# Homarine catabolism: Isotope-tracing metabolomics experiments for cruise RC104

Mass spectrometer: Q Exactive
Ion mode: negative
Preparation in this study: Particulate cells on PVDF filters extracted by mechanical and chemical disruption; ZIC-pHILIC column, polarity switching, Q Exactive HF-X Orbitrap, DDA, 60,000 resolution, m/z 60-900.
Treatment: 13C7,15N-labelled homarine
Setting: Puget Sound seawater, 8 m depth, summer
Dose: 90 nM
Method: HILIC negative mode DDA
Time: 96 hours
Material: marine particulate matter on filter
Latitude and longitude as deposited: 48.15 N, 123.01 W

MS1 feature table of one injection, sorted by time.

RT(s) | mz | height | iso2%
1111 | 311.897 | 1.5e4 | -
1112 | 61.017 | 7.4e4 | -
1112 | 61.036 | 4.8e4 | -
1112 | 208.949 | 4.1e4 | -
1114 | 61.115 | 8.0e4 | -
1114 | 91.021 | 6.4e4 | -
1114 | 211.279 | 4.6e4 | -
1114 | 157.011 | 1.7e4 | -
1114 | 274.944 | 1.4e4 | -
1116 | 184.007 | 1.8e4 | -
1116 | 212.026 | 1.5e4 | -
1117 | 66.008 | 7.9e4 | -
1117 | 158.046 | 1.8e4 | -
1117 | 193.072 | 1.8e4 | -
1117 | 187.930 | 1.5e4 | -
1117 | 168.040 | 1.4e4 | -
1118 | 61.017 | 6.2e4 | -
1118 | 139.050 | 3.3e4 | -
1118 | 205.073 | 2.1e4 | -
1118 | 99.055 | 1.9e4 | -
1118 | 147.030 | 1.7e4 | -
1118 | 122.071 | 1.7e4 | -
1118 | 61.026 | 1.7e4 | -
1120 | 134.960 | 2.3e4 | -
1120 | 253.902 | 1.6e4 | -
1121 | 61.036 | 2.0e4 | -
1122 | 61.115 | 7.8e4 | -
1122 | 211.279 | 3.6e4 | -
1122 | 93.016 | 3.0e4 | -
1122 | 185.082 | 2.3e4 | -
1122 | 158.071 | 1.9e4 | -
1122 | 149.054 | 1.8e4 | -
1122 | 176.046 | 1.5e4 | -
1122 | 79.029 | 1.5e4 | -
1122 | 141.029 | 1.5e4 | -
1123 | 212.238 | 1.9e4 | -
1123 | 61.002 | 1.6e4 | -
1125 | 61.017 | 6.1e4 | -
1125 | 160.051 | 5.6e4 | -
1125 | 288.958 | 1.6e4 | -
1125 | 137.054 | 1.6e4 | -
1126 | 214.080 | 1.1e5 | -
1126 | 199.937 | 1.6e4 | -
1128 | 61.998 | 3.2e4 | -
1128 | 212.132 | 2.9e4 | -
1128 | 106.048 | 1.5e4 | -
1128 | 121.028 | 2.6e4 | -
1128 | 61.998 | 2.6e4 | -
1130 | 271.900 | 1.6e4 | -
1130 | 237.124 | 1.4e4 | -
1132 | 121.028 | 3.4e4 | -
1132 | 205.073 | 2.0e4 | -
1134 | 214.080 | 1.1e5 | -
1135 | 150.958 | 3.1e4 | -
1135 | 254.912 | 1.5e4 | -
1136 | 212.018 | 3.0e4 | -
1136 | 174.077 | 1.9e4 | -
1138 | 264.412 | 1.5e4 | -
1138 | 245.913 | 1.5e4 | -
1139 | 61.115 | 6.2e4 | -
1139 | 61.017 | 5.8e4 | -
1139 | 262.901 | 1.3e4 | -
1140 | 97.039 | 9.2e4 | -
1140 | 76.003 | 2.0e4 | -
1140 | 125.071 | 1.8e4 | -
1140 | 176.057 | 1.4e4 | -
1140 | 153.029 | 1.3e4 | -
1143 | 161.046 | 3.6e4 | -
1144 | 107.037 | 2.3e4 | -
1144 | 142.040 | 1.7e4 | -
1144 | 356.894 | 1.4e4 | -
1145 | 61.016 | 7.1e4 | -
1145 | 126.030 | 1.8e4 | -
1145 | 136.978 | 1.6e4 | -
1145 | 141.066 | 1.3e4 | -
1146 | 166.951 | 1.6e4 | -
1147 | 165.018 | 1.5e4 | -
1149 | 61.000 | 1.1e5 | -
1149 | 61.017 | 9.7e4 | -
1149 | 177.041 | 1.5e4 | -
1149 | 92.974 | 1.3e4 | -
1149 | 93.044 | 1.3e4 | -
1150 | 255.923 | 1.6e4 | -
1151 | 228.069 | 1.9e4 | -
1151 | 271.900 | 1.7e4 | -
1151 | 61.006 | 1.4e4 | -
1153 | 121.028 | 3.3e4 | -
1153 | 228.088 | 1.8e4 | -
1154 | 61.115 | 7.9e4 | -
1154 | 242.921 | 1.6e4 | -
1155 | 220.944 | 1.6e4 | -
1155 | 262.901 | 1.4e4 | -
1157 | 135.019 | 1.9e4 | -
1158 | 222.929 | 3.9e4 | -
1158 | 250.922 | 1.6e4 | -
1158 | 316.901 | 1.5e4 | -
1159 | 61.115 | 7.1e4 | -
1159 | 274.909 | 1.7e4 | -
1159 | 187.930 | 1.4e4 | -
1161 | 61.001 | 1.0e5 | -
